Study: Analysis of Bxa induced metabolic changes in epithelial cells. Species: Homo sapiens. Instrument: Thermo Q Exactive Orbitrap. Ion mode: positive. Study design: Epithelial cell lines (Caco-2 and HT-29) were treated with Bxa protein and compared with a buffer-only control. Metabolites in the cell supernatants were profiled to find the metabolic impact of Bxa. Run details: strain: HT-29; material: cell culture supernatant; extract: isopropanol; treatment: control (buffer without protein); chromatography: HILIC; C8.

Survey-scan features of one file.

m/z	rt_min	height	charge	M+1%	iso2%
163.133	10.26	1.5e5	-	-	-
220.935	10.26	3.8e4	-	-	-
74.096	10.27	8.8e4	-	-	-
102.128	10.28	3.5e4	-	-	-
317.325	10.28	2.4e4	-	-	-
203.081	10.29	1.2e5	-	-	-
296.046	10.29	6.5e4	-	-	-
195.123	10.29	3.0e4	-	-	-
162.076	10.31	6.2e4	-	-	-
144.065	10.31	2.4e4	-	-	-
156.077	10.33	1.3e5	-	-	-
491.247	10.33	2.0e4	-	-	-
192.074	10.34	2.9e4	-	-	-
558.262	10.36	2.7e4	1	21	-
584.279	10.37	1.1e5	1	14	-
176.092	10.38	6.9e4	1	8	-
158.027	10.38	1.0e5	-	-	-
425.199	10.38	3.7e4	-	-	-
176.122	10.38	2.3e4	-	-	-
625.279	10.38	2.2e4	-	-	-
604.255	10.39	7.9e4	1	26	6
407.188	10.39	4.1e4	-	-	-
666.226	10.42	2.6e4	-	-	-
600.255	10.42	2.6e4	-	-	-
252.144	10.43	4.1e4	-	-	-
603.292	10.43	3.4e4	-	-	-
614.300	10.43	7.7e4	-	-	-
596.289	10.43	5.5e4	1	21	-
307.653	10.44	1.3e5	2	23	-
318.600	10.45	2.3e4	-	-	-
298.648	10.46	4.2e4	-	-	-
196.170	10.46	2.1e5	-	-	-
158.027	10.47	1.1e5	-	-	-
156.077	10.47	9.8e4	-	-	-
544.247	10.47	5.3e4	-	-	-
198.124	10.47	2.5e4	-	-	-
158.027	10.49	1.0e5	-	-	-
177.123	10.49	3.4e4	-	-	-
74.096	10.50	7.4e4	-	-	-
196.170	10.53	2.1e5	-	-	-
685.283	10.55	8.2e4	-	-	-
429.197	10.58	1.9e4	2	36	-
296.066	10.58	7.6e4	1	9	7
344.148	10.58	3.7e4	-	-	-
686.286	10.58	2.5e4	1	23	-
196.170	10.59	2.1e5	-	-	-
537.195	10.59	7.8e4	1	16	-
104.107	10.59	7.4e4	-	-	-
344.143	10.59	2.8e4	-	-	-
362.118	10.60	2.0e4	-	-	-
164.074	10.64	4.7e4	-	-	-
102.055	10.64	4.0e4	-	-	-
140.068	10.69	2.5e4	-	-	-
241.130	10.70	2.4e4	-	-	-
86.096	10.74	6.1e4	-	-	-
203.081	10.76	1.0e5	-	-	-
260.197	10.77	4.5e4	-	-	-
141.959	10.83	7.6e4	-	-	-
163.133	10.84	1.5e5	-	-	-
250.178	10.84	4.1e4	-	-	-
203.081	10.85	1.2e5	-	-	-
74.096	10.86	8.0e4	-	-	-
86.096	10.89	5.8e4	-	-	-
373.245	10.91	2.0e4	1	17	-
187.126	10.92	2.3e4	-	-	-
203.081	10.93	1.1e5	-	-	-
246.181	10.98	1.1e5	1	14	-
118.065	10.98	4.9e4	-	-	-
203.081	11.01	1.2e5	-	-	-
623.295	11.07	2.0e4	-	-	-
74.096	11.08	8.7e4	-	-	-
296.046	11.08	5.4e4	-	-	-
141.959	11.09	9.2e4	1	5	-
84.960	11.09	7.0e4	-	-	-
170.081	11.11	1.5e5	-	-	-
203.081	11.13	1.2e5	-	-	-
162.076	11.15	7.8e4	-	-	-
163.133	11.15	1.6e5	-	-	-
86.096	11.15	6.0e4	-	-	-
128.071	11.15	5.4e4	-	-	-
129.102	11.18	2.1e4	-	-	-
203.081	11.19	1.2e5	-	-	-
203.081	11.21	1.1e5	-	-	-
170.081	11.24	1.4e5	-	-	-
212.074	11.26	2.8e4	-	-	-
223.988	11.26	2.6e4	-	-	-
74.096	11.29	8.5e4	1	6	-
203.081	11.33	1.2e5	-	-	-
125.986	11.33	2.1e5	-	-	-
163.133	11.36	1.6e5	-	-	-
170.081	11.36	1.3e5	-	-	-
203.081	11.36	1.2e5	-	-	-
203.081	11.40	1.3e5	-	-	-
90.055	11.42	2.3e4	-	-	-
184.073	11.42	2.2e4	-	-	-
203.081	11.43	1.2e5	-	-	-
118.065	11.43	4.3e4	1	12	-
158.027	11.44	1.5e5	-	-	-
130.086	11.46	6.5e4	-	-	-
125.986	11.47	2.1e5	-	-	-
